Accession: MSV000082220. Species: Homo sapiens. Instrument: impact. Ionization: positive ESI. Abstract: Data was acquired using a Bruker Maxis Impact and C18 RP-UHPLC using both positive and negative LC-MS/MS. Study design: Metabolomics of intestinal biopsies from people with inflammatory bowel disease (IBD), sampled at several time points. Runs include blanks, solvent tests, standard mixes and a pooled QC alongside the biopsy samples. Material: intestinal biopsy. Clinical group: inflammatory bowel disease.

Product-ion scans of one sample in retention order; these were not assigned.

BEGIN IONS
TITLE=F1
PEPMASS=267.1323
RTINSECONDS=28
120.0805 10
129.1006 7
136.0603 26
137.0468 13
140.0165 100
149.0045 5
154.9404 5
166.0314 15
END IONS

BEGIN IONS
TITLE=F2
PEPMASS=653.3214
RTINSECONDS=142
120.0810 20
175.1147 5
259.1368 13
277.1170 7
600.2695 7
653.3220 100
END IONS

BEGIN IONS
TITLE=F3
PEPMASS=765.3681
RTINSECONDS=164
110.0712 19
181.1106 11
209.1034 9
337.1990 18
365.1936 14
366.1967 9
436.2269 10
651.7921 16
652.3014 12
765.3649 100
END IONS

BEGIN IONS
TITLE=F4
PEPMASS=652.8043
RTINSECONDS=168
84.0823 16
129.1015 100
130.1022 15
213.0872 16
226.1170 29
244.1277 29
344.1262 17
415.1659 19
544.2077 33
652.8038 84
END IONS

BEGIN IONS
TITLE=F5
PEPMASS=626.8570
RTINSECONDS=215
120.0801 6
477.9876 5
541.0107 6
542.0107 11
622.0319 5
623.0302 33
624.0310 100
625.0364 11
END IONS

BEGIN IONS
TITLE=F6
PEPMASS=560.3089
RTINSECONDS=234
557.2937 10
560.3078 100
END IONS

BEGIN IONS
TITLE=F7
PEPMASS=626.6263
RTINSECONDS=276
89.0604 7
133.0857 13
177.1124 5
476.9917 4
540.0002 5
541.0098 13
559.0145 7
623.0295 100
624.0308 57
625.0334 10
END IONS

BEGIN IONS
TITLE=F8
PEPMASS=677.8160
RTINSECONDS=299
89.0602 58
102.0672 27
124.0799 51
133.0850 100
144.0772 43
146.0945 36
166.0897 15
177.1111 52
188.1028 24
221.1396 22
END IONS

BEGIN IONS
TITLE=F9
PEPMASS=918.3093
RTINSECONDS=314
86.0965 34
120.0813 100
129.1013 28
136.0780 52
244.0943 54
315.1302 31
326.1690 38
429.1805 33
794.4016 41
907.4807 30
END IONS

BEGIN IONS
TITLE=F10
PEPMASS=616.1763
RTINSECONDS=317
299.1404 46
393.9726 23
455.9838 18
475.9909 18
477.9875 23
540.0026 62
557.1620 36
558.0150 33
558.1648 17
616.1737 100
END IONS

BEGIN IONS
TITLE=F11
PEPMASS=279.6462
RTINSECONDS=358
86.0973 18
104.1064 23
124.9986 82
136.9305 19
154.9421 14
172.9521 13
180.9569 17
184.0721 100
198.9677 25
240.0980 23
END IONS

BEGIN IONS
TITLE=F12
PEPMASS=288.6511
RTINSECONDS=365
86.0972 11
104.1070 12
124.9997 46
136.9295 24
154.9417 13
162.9448 10
180.9577 15
184.0729 100
198.9669 10
240.0986 22
END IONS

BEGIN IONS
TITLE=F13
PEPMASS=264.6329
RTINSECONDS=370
104.1056 36
112.9903 23
118.9207 25
136.9304 72
154.9406 65
172.9544 22
180.9561 63
184.0722 100
198.9688 36
228.9806 23
END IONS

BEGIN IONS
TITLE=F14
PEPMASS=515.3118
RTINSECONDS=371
86.0968 5
104.1070 51
146.9807 18
184.0729 6
313.2727 28
459.2468 100
460.2499 15
478.3284 17
485.7771 7
515.3121 7
END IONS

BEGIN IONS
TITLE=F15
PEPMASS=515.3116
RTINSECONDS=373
86.0967 5
104.1074 27
146.9816 9
184.0722 6
313.2736 18
459.2470 100
460.2517 19
478.3241 8
END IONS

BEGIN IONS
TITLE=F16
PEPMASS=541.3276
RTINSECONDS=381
104.1071 33
146.9809 16
184.0692 7
339.2888 24
475.2128 8
485.2619 100
486.2636 14
504.3430 8
541.3264 8
END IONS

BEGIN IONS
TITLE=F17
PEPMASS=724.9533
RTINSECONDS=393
80.0549 44
121.0639 56
133.0845 91
144.0782 30
166.0897 54
177.1085 32
203.1106 28
247.2034 100
291.2324 62
451.2307 51
END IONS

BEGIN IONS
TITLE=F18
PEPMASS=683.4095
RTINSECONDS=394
89.0592 3
133.0845 7
144.0758 6
166.0908 3
247.2058 3
291.2332 5
407.2044 5
680.3909 4
680.8997 5
683.4066 100
END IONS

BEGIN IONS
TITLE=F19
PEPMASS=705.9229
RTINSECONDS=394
89.0589 7
133.0835 15
166.0892 10
177.1130 9
247.2092 11
495.2579 7
644.0075 6
702.4068 6
702.8915 6
705.9213 100
END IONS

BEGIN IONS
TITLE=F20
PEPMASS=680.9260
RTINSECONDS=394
165.0892 73
177.1068 92
291.2330 100
END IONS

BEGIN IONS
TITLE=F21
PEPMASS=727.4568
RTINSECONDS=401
727.4586 100
END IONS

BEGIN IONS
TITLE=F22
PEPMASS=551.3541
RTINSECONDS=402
184.0747 11
188.0631 2
224.9826 2
242.9949 1
367.3193 4
463.2109 3
465.2499 2
481.2257 2
551.3529 100
END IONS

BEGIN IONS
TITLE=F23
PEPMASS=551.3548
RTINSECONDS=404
184.0728 24
463.2230 6
495.2421 9
551.3538 100
END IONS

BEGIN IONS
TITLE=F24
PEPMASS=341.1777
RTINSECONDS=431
104.9999 3
110.9741 3
201.0436 3
202.0479 3
205.0525 3
211.0605 4
241.0725 5
251.0940 4
303.1284 3
341.1772 100
END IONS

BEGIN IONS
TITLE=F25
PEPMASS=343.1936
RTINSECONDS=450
141.0222 3
211.0608 2
223.0695 3
241.0713 2
263.0913 2
321.2210 2
343.1931 100
END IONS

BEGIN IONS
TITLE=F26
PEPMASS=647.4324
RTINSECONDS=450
343.1935 100
344.1970 27
349.2122 8
361.2033 41
362.2064 6
645.4110 5
END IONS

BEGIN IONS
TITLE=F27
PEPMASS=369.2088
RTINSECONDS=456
110.9781 6
128.9889 5
146.9947 6
193.0525 4
229.0766 4
230.0777 5
251.0934 5
369.2089 100
END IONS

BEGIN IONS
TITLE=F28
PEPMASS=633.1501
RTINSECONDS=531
223.0631 4
301.0526 9
355.0660 5
357.0636 13
633.1487 100
END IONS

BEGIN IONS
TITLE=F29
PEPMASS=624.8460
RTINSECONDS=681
216.9208 5
477.9857 5
540.0029 10
558.0117 5
622.0268 100
623.0305 17
END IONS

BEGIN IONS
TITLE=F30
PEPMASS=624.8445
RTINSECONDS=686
477.9905 4
540.0050 12
558.0177 5
622.0273 100
623.0316 20
END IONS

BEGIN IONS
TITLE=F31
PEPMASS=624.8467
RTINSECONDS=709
158.9644 6
216.9222 6
226.9503 8
477.9877 4
540.0056 11
558.0149 6
622.0261 100
623.0294 15
END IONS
